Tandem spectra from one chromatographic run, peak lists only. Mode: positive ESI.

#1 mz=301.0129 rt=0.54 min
168.054 <4>; 169.059 <4>; 185.083 <16>; 186.090 <33>; 186.116 <3>; 203.046 <5>; 204.032 <6>; 219.039 <3>; 221.059 <100>; 222.059 <8>; 223.056 <24>; 301.014 <16>

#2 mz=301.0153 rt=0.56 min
107.061 <5>; 155.035 <4>; 169.063 <6>; 185.081 <16>; 186.089 <46>; 190.087 <6>; 203.052 <6>; 203.116 <4>; 204.031 <8>; 221.058 <100>; 222.062 <21>; 223.056 <15>; 284.154 <4>; 301.017 <13>

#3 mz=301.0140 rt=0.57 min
123.041 <6>; 162.082 <3>; 170.071 <5>; 185.082 <14>; 186.089 <25>; 202.104 <4>; 221.058 <100>; 222.065 <8>; 223.055 <15>; 299.138 <3>

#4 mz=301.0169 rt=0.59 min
124.043 <4>; 169.016 <6>; 169.061 <13>; 181.088 <4>; 185.083 <20>; 186.088 <46>; 187.089 <5>; 204.033 <7>; 206.029 <11>; 221.058 <100>; 222.060 <18>; 223.054 <24>; 230.023 <5>; 285.096 <6>

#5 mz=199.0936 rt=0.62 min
84.958 <10>; 87.042 <7>; 95.048 <8>; 99.042 <15>; 113.053 <7>; 122.062 <7>; 137.058 <7>; 155.093 <6>; 163.039 <7>; 180.069 <7>; 181.083 <27>; 181.120 <6>; 187.088 <9>; 199.096 <100>

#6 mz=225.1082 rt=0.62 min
112.087 <100>; 115.952 <66>; 122.094 <97>; 132.077 <71>; 147.042 <61>; 149.098 <71>; 161.971 <68>; 162.039 <79>; 178.094 <61>; 195.080 <68>; 204.068 <82>; 209.048 <68>; 209.076 <84>; 213.064 <92>

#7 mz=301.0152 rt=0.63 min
99.043 <3>; 176.104 <4>; 185.083 <17>; 186.091 <33>; 187.090 <4>; 204.030 <5>; 219.050 <5>; 221.058 <100>; 222.059 <11>; 223.058 <23>; 283.149 <3>; 299.107 <4>; 299.159 <4>; 301.011 <21>

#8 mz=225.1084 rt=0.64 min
122.097 <13>; 137.024 <8>; 161.107 <7>; 165.049 <8>; 179.075 <7>; 180.065 <9>; 188.063 <9>; 198.139 <8>; 201.012 <10>; 206.043 <8>; 209.043 <8>; 209.077 <9>; 211.014 <8>; 225.110 <100>

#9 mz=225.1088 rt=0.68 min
122.090 <6>; 123.036 <6>; 124.110 <9>; 127.013 <10>; 136.079 <8>; 139.061 <9>; 160.074 <15>; 164.043 <9>; 167.038 <10>; 170.060 <8>; 185.051 <8>; 188.109 <7>; 191.107 <7>; 225.111 <100>

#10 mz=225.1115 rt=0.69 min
121.083 <25>; 123.040 <28>; 153.020 <30>; 154.093 <24>; 164.078 <27>; 164.116 <38>; 166.056 <24>; 179.004 <25>; 179.075 <24>; 181.147 <100>; 184.079 <25>; 191.115 <45>; 206.081 <36>; 209.071 <25>

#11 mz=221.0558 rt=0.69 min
98.066 <5>; 149.073 <5>; 159.074 <7>; 170.068 <7>; 178.957 <7>; 184.019 <7>; 185.081 <18>; 186.049 <5>; 186.090 <50>; 191.103 <6>; 192.040 <6>; 209.038 <5>; 210.078 <7>; 221.057 <100>

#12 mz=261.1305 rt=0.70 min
98.985 <9>; 109.062 <9>; 127.010 <9>; 135.075 <8>; 153.029 <10>; 183.110 <14>; 185.080 <11>; 191.024 <9>; 191.047 <13>; 203.015 <8>; 229.131 <9>; 230.083 <13>; 233.066 <13>; 261.128 <100>

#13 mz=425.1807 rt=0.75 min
132.988 <7>; 143.082 <8>; 171.029 <8>; 223.082 <9>; 223.104 <10>; 267.119 <8>; 273.150 <8>; 281.090 <7>; 290.193 <7>; 331.956 <7>; 333.103 <7>; 386.192 <7>; 406.159 <6>; 425.181 <100>

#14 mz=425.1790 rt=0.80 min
89.059 <13>; 143.103 <12>; 209.081 <8>; 223.106 <12>; 224.089 <14>; 225.116 <16>; 231.063 <8>; 239.083 <13>; 249.078 <9>; 253.967 <13>; 257.092 <9>; 267.117 <13>; 423.225 <17>; 425.180 <100>

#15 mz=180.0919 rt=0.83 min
107.069 <9>; 109.067 <7>; 133.066 <6>; 133.092 <11>; 137.062 <6>; 139.005 <7>; 143.033 <8>; 147.038 <7>; 152.060 <9>; 153.997 <8>; 161.062 <10>; 162.084 <7>; 171.085 <100>; 180.090 <17>

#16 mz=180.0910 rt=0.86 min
81.066 <4>; 109.041 <9>; 118.046 <4>; 125.094 <7>; 133.043 <5>; 144.063 <5>; 156.043 <5>; 157.089 <4>; 159.069 <5>; 161.077 <5>; 162.077 <7>; 169.994 <6>; 171.086 <100>; 180.090 <61>

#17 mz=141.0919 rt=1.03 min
78.036 <3>; 95.087 <10>; 97.066 <100>; 99.080 <10>; 107.084 <3>; 108.034 <3>; 109.036 <4>; 113.097 <9>; 118.011 <4>; 123.080 <10>; 126.043 <9>; 128.044 <5>; 141.091 <80>

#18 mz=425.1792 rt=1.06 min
105.089 <3>; 181.084 <3>; 183.088 <3>; 213.112 <5>; 225.056 <4>; 225.110 <17>; 231.070 <3>; 265.124 <4>; 267.108 <7>; 267.156 <6>; 291.081 <6>; 336.808 <5>; 350.130 <3>; 425.180 <100>

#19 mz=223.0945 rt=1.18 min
109.039 <4>; 110.069 <3>; 124.039 <3>; 135.045 <3>; 158.997 <4>; 177.008 <5>; 179.068 <7>; 181.927 <3>; 185.049 <4>; 189.128 <3>; 205.081 <3>; 205.120 <7>; 207.049 <5>; 223.096 <100>

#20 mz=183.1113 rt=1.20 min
81.071 <24>; 91.055 <15>; 95.088 <29>; 99.041 <15>; 123.076 <32>; 125.061 <65>; 137.061 <21>; 137.093 <36>; 140.043 <19>; 142.045 <18>; 143.006 <19>; 151.185 <20>; 155.108 <38>; 165.091 <100>

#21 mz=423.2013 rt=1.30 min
163.042 <4>; 188.078 <6>; 217.062 <5>; 221.966 <4>; 223.093 <75>; 224.098 <15>; 225.110 <100>; 225.177 <7>; 242.959 <5>; 263.087 <6>; 295.693 <6>; 297.225 <6>; 404.186 <6>; 421.157 <6>

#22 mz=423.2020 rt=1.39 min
123.042 <6>; 139.041 <8>; 145.050 <5>; 151.058 <5>; 151.077 <6>; 216.017 <6>; 223.095 <100>; 224.098 <11>; 225.110 <69>; 257.070 <10>; 291.089 <8>; 297.149 <5>; 315.088 <5>; 323.072 <5>

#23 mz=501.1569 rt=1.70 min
130.045 <24>; 137.058 <100>; 167.069 <26>; 169.028 <36>; 188.082 <28>; 199.019 <26>; 252.105 <40>; 271.011 <35>; 280.124 <24>; 285.168 <36>; 304.116 <24>; 323.141 <32>; 343.112 <24>; 370.988 <33>

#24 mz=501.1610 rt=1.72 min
128.986 <10>; 137.060 <40>; 143.107 <9>; 145.048 <9>; 172.109 <9>; 187.974 <9>; 191.029 <12>; 203.046 <9>; 219.021 <10>; 272.054 <9>; 281.145 <8>; 325.099 <9>; 335.094 <10>; 501.155 <100>

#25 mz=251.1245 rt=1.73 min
84.994 <5>; 147.118 <7>; 188.023 <9>; 223.101 <5>; 226.146 <5>; 227.056 <10>; 241.037 <5>; 242.118 <6>; 251.127 <100>

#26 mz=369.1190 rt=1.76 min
125.061 <9>; 127.042 <9>; 137.063 <8>; 167.030 <16>; 171.034 <7>; 199.092 <7>; 204.121 <8>; 228.101 <8>; 276.090 <9>; 283.121 <9>; 285.063 <9>; 321.116 <10>; 367.102 <11>; 369.118 <100>

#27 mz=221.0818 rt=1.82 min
91.052 <88>; 96.088 <64>; 102.053 <88>; 105.035 <76>; 121.062 <67>; 133.103 <67>; 135.048 <94>; 153.056 <76>; 154.008 <73>; 175.035 <100>; 185.089 <97>; 196.987 <67>; 200.059 <76>; 208.044 <67>

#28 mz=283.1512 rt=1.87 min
113.059 <7>; 161.064 <6>; 185.074 <11>; 187.074 <7>; 221.152 <8>; 237.113 <6>; 243.065 <8>; 251.090 <7>; 259.061 <9>; 265.139 <8>; 266.107 <7>; 270.081 <9>; 281.135 <13>; 283.150 <100>

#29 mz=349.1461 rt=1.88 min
85.027 <5>; 125.058 <10>; 127.038 <4>; 153.054 <28>; 154.061 <14>; 155.066 <3>; 170.059 <7>; 185.081 <100>; 186.085 <20>; 187.065 <4>

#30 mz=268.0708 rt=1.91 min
97.029 <74>; 99.052 <79>; 111.085 <87>; 118.981 <68>; 133.042 <68>; 151.143 <74>; 164.061 <84>; 175.061 <74>; 185.011 <76>; 189.127 <74>; 221.131 <89>; 221.161 <100>; 224.135 <92>; 227.027 <84>

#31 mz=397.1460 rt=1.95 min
167.064 <8>; 209.077 <31>; 219.099 <9>; 226.033 <6>; 231.108 <6>; 235.086 <17>; 268.067 <7>; 269.072 <6>; 313.057 <5>; 328.101 <6>; 381.202 <5>; 395.132 <7>; 395.204 <8>; 397.150 <100>

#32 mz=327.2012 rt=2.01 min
87.046 <8>; 89.060 <100>; 107.048 <11>; 133.087 <32>; 134.088 <8>; 149.056 <9>; 185.078 <18>; 199.163 <9>; 215.075 <10>; 265.126 <9>; 309.178 <8>; 325.112 <8>; 325.170 <11>; 327.199 <71>

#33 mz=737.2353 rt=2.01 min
127.038 <6>; 153.049 <7>; 185.080 <31>; 243.019 <6>; 259.063 <9>; 268.070 <13>; 295.066 <7>; 351.108 <9>; 453.134 <11>; 498.149 <100>; 498.653 <64>; 499.155 <16>; 501.160 <17>; 517.124 <13>

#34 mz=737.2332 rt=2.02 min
184.069 <7>; 185.085 <19>; 209.078 <7>; 216.078 <6>; 351.114 <12>; 403.083 <6>; 427.092 <7>; 432.120 <10>; 498.148 <100>; 498.656 <36>; 499.150 <17>; 501.159 <19>; 517.121 <34>; 737.227 <8>

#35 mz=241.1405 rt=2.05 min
117.030 <7>; 121.092 <7>; 132.954 <7>; 151.080 <10>; 155.069 <6>; 156.106 <5>; 167.104 <6>; 169.050 <6>; 184.076 <5>; 205.116 <8>; 206.125 <7>; 207.157 <8>; 223.132 <12>; 241.141 <100>

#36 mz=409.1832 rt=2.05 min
116.071 <3>; 135.118 <3>; 147.001 <5>; 161.058 <4>; 179.069 <3>; 209.078 <4>; 223.096 <6>; 233.120 <4>; 237.128 <4>; 299.115 <3>; 321.124 <6>; 365.149 <20>; 385.101 <5>; 409.180 <100>

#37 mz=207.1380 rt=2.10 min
95.050 <10>; 107.081 <10>; 121.103 <11>; 123.116 <18>; 125.105 <10>; 143.050 <13>; 145.104 <14>; 147.083 <12>; 147.114 <13>; 157.097 <14>; 163.119 <13>; 189.119 <19>; 193.006 <12>; 207.136 <100>

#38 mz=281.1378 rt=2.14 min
84.055 <6>; 95.049 <5>; 97.028 <5>; 109.066 <6>; 121.105 <7>; 147.056 <6>; 147.079 <6>; 174.071 <8>; 187.111 <6>; 221.077 <7>; 247.138 <5>; 263.131 <5>; 265.137 <9>; 281.136 <100>

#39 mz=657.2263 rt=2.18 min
156.011 <39>; 271.032 <100>; 272.035 <14>; 273.027 <6>; 409.191 <3>

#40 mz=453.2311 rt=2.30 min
148.047 <6>; 204.015 <7>; 210.120 <5>; 242.096 <5>; 267.155 <23>; 283.171 <8>; 284.125 <7>; 289.100 <5>; 297.123 <6>; 331.119 <10>; 435.217 <24>; 436.226 <5>; 451.219 <24>; 453.231 <100>

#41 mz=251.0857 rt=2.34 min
102.993 <25>; 143.089 <33>; 173.128 <26>; 175.056 <44>; 180.033 <27>; 189.006 <50>; 189.130 <35>; 227.047 <28>; 231.129 <42>; 235.054 <25>; 236.078 <34>; 242.081 <27>; 249.116 <34>; 251.087 <100>

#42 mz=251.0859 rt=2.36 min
97.031 <59>; 115.037 <64>; 133.048 <64>; 162.055 <77>; 172.089 <79>; 190.122 <69>; 193.069 <100>; 205.062 <95>; 219.026 <82>; 233.114 <67>; 234.143 <79>; 235.055 <64>; 236.085 <72>; 238.058 <77>

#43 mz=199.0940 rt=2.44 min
91.052 <12>; 109.105 <6>; 111.081 <6>; 115.042 <10>; 116.989 <6>; 129.091 <7>; 139.037 <6>; 141.084 <7>; 160.046 <6>; 166.024 <9>; 171.107 <13>; 180.105 <11>; 181.084 <8>; 199.093 <100>

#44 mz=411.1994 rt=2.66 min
137.059 <3>; 182.046 <4>; 220.008 <4>; 241.067 <8>; 247.031 <4>; 294.954 <4>; 298.128 <4>; 305.108 <5>; 342.145 <3>; 371.105 <5>; 375.133 <4>; 391.207 <5>; 409.217 <19>; 411.198 <100>

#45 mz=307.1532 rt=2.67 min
93.067 <7>; 101.057 <5>; 125.101 <5>; 137.094 <5>; 149.100 <5>; 165.129 <6>; 202.129 <5>; 211.071 <6>; 226.072 <5>; 256.864 <5>; 283.087 <5>; 289.140 <10>; 305.149 <8>; 307.151 <100>

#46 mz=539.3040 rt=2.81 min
137.059 <2>; 181.052 <6>; 184.034 <2>; 197.081 <2>; 201.044 <1>; 219.097 <3>; 253.153 <2>; 267.155 <11>; 268.161 <3>; 295.158 <2>; 309.166 <2>; 519.167 <2>; 537.272 <2>; 539.303 <100>

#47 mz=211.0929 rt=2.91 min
79.054 <10>; 122.069 <7>; 127.097 <5>; 138.099 <5>; 147.110 <6>; 149.064 <6>; 151.077 <6>; 153.093 <8>; 167.071 <6>; 174.089 <6>; 177.053 <13>; 178.062 <10>; 193.097 <7>; 211.095 <100>

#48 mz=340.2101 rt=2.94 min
80.055 <11>; 87.046 <14>; 89.059 <85>; 102.067 <26>; 133.084 <100>; 134.090 <15>; 147.093 <10>; 155.100 <37>; 168.103 <11>; 175.100 <11>; 177.110 <48>; 181.053 <10>; 199.127 <20>; 267.151 <11>

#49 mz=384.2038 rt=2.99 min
87.043 <1>; 89.059 <3>; 133.080 <2>; 134.091 <1>; 144.076 <3>; 166.088 <2>; 188.100 <1>; 234.068 <1>; 333.210 <1>; 360.186 <2>; 373.211 <2>; 381.699 <11>; 382.197 <8>; 384.205 <100>

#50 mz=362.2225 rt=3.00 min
80.054 <12>; 87.044 <5>; 89.060 <95>; 90.064 <5>; 102.067 <45>; 124.081 <9>; 133.086 <100>; 146.093 <12>; 155.098 <27>; 177.112 <46>; 195.122 <6>; 199.132 <10>; 221.137 <8>; 327.220 <6>

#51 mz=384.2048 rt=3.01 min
89.057 <4>; 109.068 <3>; 114.026 <3>; 141.089 <3>; 144.078 <6>; 154.997 <3>; 166.092 <4>; 177.114 <3>; 195.081 <3>; 223.167 <3>; 366.205 <3>; 381.702 <7>; 382.186 <10>; 384.206 <100>

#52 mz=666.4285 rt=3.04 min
165.094 <26>; 173.111 <24>; 181.050 <56>; 205.118 <20>; 252.132 <21>; 311.121 <29>; 327.175 <23>; 351.184 <22>; 357.139 <23>; 367.171 <21>; 367.203 <32>; 381.189 <25>; 663.319 <20>; 666.420 <100>

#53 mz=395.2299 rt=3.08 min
89.060 <90>; 102.072 <29>; 133.087 <45>; 143.057 <23>; 144.077 <48>; 161.055 <26>; 177.109 <39>; 195.098 <26>; 221.140 <27>; 233.084 <27>; 239.144 <38>; 262.156 <40>; 393.184 <100>; 393.224 <77>

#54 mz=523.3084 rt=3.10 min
181.050 <19>; 181.085 <4>; 182.119 <3>; 185.082 <8>; 186.086 <3>; 189.077 <3>; 199.059 <4>; 229.077 <3>; 245.075 <3>; 247.130 <3>; 325.085 <5>; 419.152 <3>; 521.278 <4>; 523.309 <100>

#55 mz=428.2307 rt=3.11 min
89.060 <6>; 133.087 <3>; 144.075 <5>; 166.089 <4>; 177.117 <2>; 188.102 <1>; 210.116 <4>; 232.137 <1>; 417.246 <3>; 417.749 <2>; 425.723 <9>; 426.223 <5>; 426.730 <2>; 428.230 <100>

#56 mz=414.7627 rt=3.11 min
86.095 <17>; 89.060 <66>; 102.067 <15>; 124.081 <14>; 133.085 <100>; 144.076 <59>; 155.099 <38>; 166.090 <31>; 177.112 <95>; 188.103 <27>; 199.128 <27>; 210.116 <13>; 221.136 <41>; 232.135 <19>

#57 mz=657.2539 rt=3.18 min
151.035 <4>; 181.049 <100>; 182.052 <9>; 199.060 <11>; 211.078 <3>; 325.092 <5>; 343.101 <22>; 344.108 <5>; 442.172 <3>; 655.352 <19>

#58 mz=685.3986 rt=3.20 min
135.074 <2>; 181.047 <3>; 184.074 <3>; 185.118 <2>; 349.201 <2>; 351.226 <4>; 354.234 <2>; 367.215 <5>; 375.184 <2>; 381.200 <2>; 682.462 <2>; 683.198 <3>; 683.393 <4>; 685.400 <100>

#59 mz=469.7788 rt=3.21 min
87.042 <13>; 89.060 <60>; 133.085 <28>; 143.082 <11>; 166.092 <19>; 177.112 <14>; 188.100 <23>; 210.115 <18>; 251.120 <14>; 254.145 <12>; 461.263 <48>; 461.764 <30>; 467.262 <100>; 468.259 <31>

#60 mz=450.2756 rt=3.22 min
80.055 <17>; 89.059 <100>; 102.068 <19>; 124.081 <21>; 131.074 <6>; 133.085 <92>; 146.094 <16>; 155.099 <48>; 168.107 <7>; 177.112 <82>; 199.125 <32>; 221.143 <14>; 249.147 <12>; 309.194 <6>

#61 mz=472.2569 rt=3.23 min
87.047 <3>; 89.062 <5>; 133.087 <5>; 144.075 <4>; 166.088 <4>; 177.109 <3>; 210.115 <11>; 221.136 <4>; 232.130 <5>; 240.111 <5>; 469.246 <13>; 469.750 <9>; 470.260 <4>; 472.258 <100>

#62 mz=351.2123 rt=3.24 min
89.054 <4>; 127.073 <3>; 145.104 <3>; 193.072 <3>; 217.107 <3>; 223.123 <3>; 235.095 <10>; 279.110 <3>; 293.135 <5>; 293.166 <8>; 319.146 <3>; 333.211 <9>; 349.198 <13>; 351.214 <100>

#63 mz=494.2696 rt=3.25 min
89.059 <9>; 131.069 <3>; 133.086 <10>; 144.078 <5>; 166.089 <4>; 188.105 <6>; 210.120 <7>; 254.144 <3>; 483.286 <7>; 483.780 <3>; 491.263 <14>; 491.759 <7>; 492.262 <4>; 494.271 <100>

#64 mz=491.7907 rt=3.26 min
89.059 <100>; 133.085 <91>; 144.078 <35>; 166.087 <40>; 177.111 <44>; 188.096 <24>; 199.126 <23>; 210.113 <54>; 221.138 <31>; 232.135 <28>; 254.143 <27>; 483.275 <83>; 483.780 <36>; 489.243 <21>

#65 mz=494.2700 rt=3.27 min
89.061 <7>; 133.085 <4>; 144.076 <4>; 188.104 <8>; 232.132 <5>; 276.152 <4>; 281.113 <2>; 483.281 <7>; 484.261 <3>; 491.264 <11>; 491.759 <7>; 492.226 <3>; 492.287 <3>; 494.269 <100>

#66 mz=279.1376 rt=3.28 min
157.019 <6>; 166.058 <6>; 199.076 <10>; 200.078 <9>; 211.075 <43>; 214.162 <6>; 219.081 <9>; 223.076 <7>; 225.093 <27>; 232.174 <7>; 237.089 <34>; 238.093 <9>; 263.172 <6>; 279.135 <100>

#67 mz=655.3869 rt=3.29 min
167.079 <3>; 181.045 <4>; 184.073 <3>; 205.082 <3>; 352.217 <4>; 365.184 <3>; 367.201 <3>; 523.576 <3>; 652.376 <3>; 653.208 <3>; 653.259 <3>; 653.310 <6>; 653.358 <7>; 655.386 <100>

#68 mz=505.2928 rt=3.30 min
87.044 <16>; 89.059 <75>; 133.085 <100>; 134.089 <15>; 144.078 <37>; 155.098 <22>; 166.090 <43>; 177.111 <55>; 188.104 <43>; 210.113 <36>; 221.137 <41>; 232.123 <17>; 254.147 <20>; 505.289 <15>

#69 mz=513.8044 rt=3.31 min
89.059 <28>; 133.085 <73>; 135.118 <26>; 166.091 <41>; 188.102 <22>; 207.054 <19>; 210.113 <24>; 211.168 <100>; 221.133 <37>; 505.287 <56>; 506.308 <28>; 511.275 <24>; 511.310 <17>; 512.261 <17>

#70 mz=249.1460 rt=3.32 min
92.058 <7>; 105.071 <8>; 124.988 <8>; 146.072 <8>; 151.076 <7>; 158.015 <9>; 189.128 <15>; 191.109 <8>; 204.087 <9>; 207.089 <8>; 220.113 <7>; 228.105 <8>; 231.102 <8>; 249.146 <100>

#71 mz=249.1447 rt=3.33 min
109.099 <6>; 117.056 <9>; 125.062 <6>; 150.082 <9>; 151.075 <6>; 151.108 <7>; 175.037 <10>; 181.053 <8>; 182.022 <9>; 217.044 <6>; 220.079 <11>; 221.134 <7>; 233.145 <7>; 249.146 <100>

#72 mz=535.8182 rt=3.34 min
89.060 <51>; 133.088 <48>; 177.111 <36>; 188.102 <52>; 210.117 <78>; 221.137 <33>; 232.130 <58>; 254.143 <30>; 335.185 <27>; 524.818 <26>; 527.301 <100>; 527.804 <59>; 533.264 <25>; 535.819 <90>

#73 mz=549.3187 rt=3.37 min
89.059 <100>; 90.065 <11>; 133.087 <89>; 144.078 <27>; 166.089 <31>; 177.113 <43>; 188.102 <44>; 199.124 <12>; 210.115 <48>; 221.140 <22>; 232.132 <20>; 254.142 <9>; 298.175 <8>; 309.194 <10>

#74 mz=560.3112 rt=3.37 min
89.061 <6>; 133.086 <7>; 144.075 <2>; 166.087 <3>; 177.110 <3>; 210.113 <4>; 232.127 <5>; 254.142 <3>; 549.323 <9>; 549.823 <4>; 557.305 <9>; 557.822 <6>; 558.327 <7>; 560.310 <100>

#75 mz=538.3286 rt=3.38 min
80.054 <23>; 89.060 <90>; 133.085 <100>; 155.103 <71>; 177.112 <75>; 199.125 <37>; 201.097 <50>; 221.139 <25>; 243.152 <32>; 247.087 <29>; 278.148 <57>; 287.149 <25>; 364.199 <30>; 535.267 <27>

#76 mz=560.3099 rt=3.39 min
89.059 <4>; 133.088 <4>; 137.098 <2>; 144.077 <3>; 151.111 <3>; 166.091 <8>; 177.114 <3>; 189.040 <2>; 549.317 <5>; 557.261 <3>; 557.302 <12>; 557.823 <5>; 558.341 <5>; 560.310 <100>

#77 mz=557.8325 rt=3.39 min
89.061 <100>; 133.085 <49>; 177.124 <51>; 209.147 <32>; 215.128 <27>; 243.094 <30>; 247.077 <31>; 254.145 <33>; 401.182 <32>; 549.314 <50>; 554.338 <30>; 555.346 <50>; 556.303 <34>; 557.833 <27>

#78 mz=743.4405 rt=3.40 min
116.074 <4>; 133.086 <4>; 265.112 <3>; 293.172 <5>; 355.210 <4>; 393.231 <4>; 399.168 <4>; 405.186 <3>; 696.229 <4>; 740.228 <8>; 740.282 <5>; 741.237 <4>; 741.416 <4>; 743.439 <100>

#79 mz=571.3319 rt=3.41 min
87.045 <9>; 89.061 <50>; 133.086 <52>; 144.078 <20>; 166.093 <20>; 177.112 <29>; 184.074 <100>; 188.103 <36>; 210.118 <17>; 221.136 <16>; 232.130 <23>; 254.145 <16>; 276.159 <12>; 569.308 <10>

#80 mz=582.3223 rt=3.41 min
89.058 <4>; 133.085 <5>; 184.075 <10>; 209.083 <2>; 253.138 <3>; 254.145 <2>; 276.155 <5>; 571.334 <11>; 572.328 <3>; 579.312 <9>; 579.819 <5>; 579.845 <6>; 580.343 <8>; 582.321 <100>

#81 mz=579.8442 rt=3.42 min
89.060 <44>; 133.084 <46>; 166.089 <42>; 177.114 <28>; 184.073 <28>; 209.082 <19>; 254.141 <41>; 276.159 <19>; 298.170 <20>; 339.123 <21>; 568.857 <26>; 571.331 <44>; 571.838 <21>; 579.840 <100>

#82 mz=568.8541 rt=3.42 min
89.060 <23>; 133.084 <37>; 144.074 <23>; 166.088 <18>; 177.111 <17>; 184.073 <100>; 185.075 <12>; 188.101 <25>; 221.137 <20>; 232.124 <15>; 243.148 <12>; 254.150 <13>; 265.165 <15>; 567.308 <21>

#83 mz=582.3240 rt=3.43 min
89.060 <14>; 133.087 <14>; 177.112 <5>; 184.070 <6>; 199.122 <5>; 232.125 <6>; 254.146 <7>; 490.907 <5>; 571.330 <11>; 571.845 <6>; 579.316 <9>; 579.846 <11>; 580.321 <8>; 582.320 <100>

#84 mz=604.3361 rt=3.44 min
89.061 <4>; 90.065 <2>; 133.086 <6>; 177.110 <8>; 254.145 <5>; 265.154 <2>; 298.175 <3>; 407.191 <2>; 593.343 <11>; 593.846 <4>; 601.321 <7>; 601.849 <10>; 602.354 <10>; 604.335 <100>

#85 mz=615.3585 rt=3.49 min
87.043 <24>; 89.059 <66>; 133.085 <100>; 144.074 <18>; 163.040 <18>; 175.093 <18>; 177.113 <39>; 188.104 <29>; 210.113 <60>; 221.136 <30>; 232.127 <29>; 254.143 <23>; 276.155 <23>; 613.368 <18>

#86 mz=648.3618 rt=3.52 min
89.058 <8>; 133.083 <5>; 166.093 <4>; 177.110 <3>; 210.119 <5>; 254.143 <6>; 265.158 <3>; 276.156 <3>; 637.367 <7>; 637.883 <6>; 645.353 <7>; 645.881 <29>; 646.390 <13>; 648.360 <100>

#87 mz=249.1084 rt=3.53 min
85.065 <8>; 112.996 <8>; 121.103 <9>; 133.098 <11>; 147.017 <11>; 168.072 <9>; 185.085 <10>; 191.110 <8>; 206.106 <8>; 206.150 <7>; 212.081 <7>; 223.092 <7>; 239.074 <7>; 249.111 <100>

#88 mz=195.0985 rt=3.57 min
89.059 <10>; 91.051 <5>; 112.120 <6>; 135.046 <7>; 147.026 <6>; 148.990 <11>; 149.049 <11>; 151.109 <11>; 169.058 <11>; 172.031 <9>; 173.058 <8>; 176.098 <10>; 195.097 <100>

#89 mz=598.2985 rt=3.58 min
86.097 <5>; 124.998 <5>; 166.065 <6>; 184.072 <100>; 185.077 <5>; 383.147 <3>; 595.370 <21>; 596.320 <7>; 596.381 <7>; 598.297 <56>

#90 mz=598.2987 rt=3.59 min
124.997 <7>; 184.073 <100>; 185.075 <5>; 419.159 <3>; 483.285 <3>; 507.711 <4>; 582.297 <3>; 595.268 <3>; 595.366 <22>; 596.301 <4>; 596.328 <5>; 596.378 <3>; 598.296 <78>

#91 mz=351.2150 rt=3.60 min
109.103 <1>; 125.100 <1>; 147.085 <1>; 163.111 <1>; 165.093 <1>; 211.138 <1>; 232.126 <1>; 305.170 <1>; 333.205 <2>; 333.241 <1>; 335.218 <1>; 349.163 <3>; 349.197 <13>; 351.214 <100>
